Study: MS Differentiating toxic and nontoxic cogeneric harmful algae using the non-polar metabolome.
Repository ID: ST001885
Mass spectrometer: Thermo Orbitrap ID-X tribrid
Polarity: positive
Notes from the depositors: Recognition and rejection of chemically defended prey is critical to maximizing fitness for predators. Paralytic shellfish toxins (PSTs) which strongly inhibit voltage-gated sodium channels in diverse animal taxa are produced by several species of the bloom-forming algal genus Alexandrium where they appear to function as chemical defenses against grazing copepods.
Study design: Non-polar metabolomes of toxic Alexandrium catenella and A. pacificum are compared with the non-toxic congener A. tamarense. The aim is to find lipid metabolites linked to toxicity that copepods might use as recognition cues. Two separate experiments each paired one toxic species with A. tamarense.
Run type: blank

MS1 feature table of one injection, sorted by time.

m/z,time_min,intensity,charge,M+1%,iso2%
696.476,3.32,6.3e4,-,-,-
666.428,3.32,5.5e4,-,-,-
634.613,3.32,5.3e4,-,-,-
487.447,3.32,5.2e4,-,-,-
766.554,3.33,1.6e5,-,-,-
736.507,3.33,1.6e5,1,51,-
750.522,3.33,1.5e5,1,67,-
225.209,3.33,8.1e4,-,-,-
694.460,3.33,6.9e4,1,53,-
453.478,3.34,1.3e5,1,40,-
626.215,3.34,9.0e4,1,36,-
467.493,3.34,8.5e4,-,-,-
239.225,3.34,5.3e4,-,-,-
534.452,3.35,2.0e5,1,28,-
469.329,3.35,1.9e5,-,-,-
548.467,3.35,1.1e5,1,45,-
473.431,3.35,1.0e5,1,35,-
500.540,3.36,1.7e5,-,-,-
443.476,3.38,4.3e5,-,-,-
628.614,3.38,1.9e5,-,-,-
513.554,3.39,2.2e5,-,-,-
539.428,3.39,1.1e5,-,-,-
158.964,3.39,6.8e4,-,-,-
734.750,3.40,3.1e5,1,54,-
539.533,3.40,2.9e5,-,-,-
1190.231,3.40,2.0e5,1,100,-
866.912,3.40,1.7e5,-,-,-
764.797,3.40,1.2e5,-,-,-
738.609,3.40,1.0e5,-,-,-
173.448,3.41,3.6e5,-,-,-
534.473,3.41,2.6e5,-,-,-
456.489,3.41,2.4e5,-,-,-
675.567,3.41,1.8e5,-,-,-
843.755,3.41,1.8e5,1,51,-
555.372,3.41,1.6e5,-,-,-
1207.086,3.41,1.3e5,-,-,-
782.735,3.41,1.2e5,-,-,-
562.504,3.41,1.1e5,-,-,-
435.371,3.41,8.7e4,-,-,-
750.522,3.42,1.7e5,-,-,-
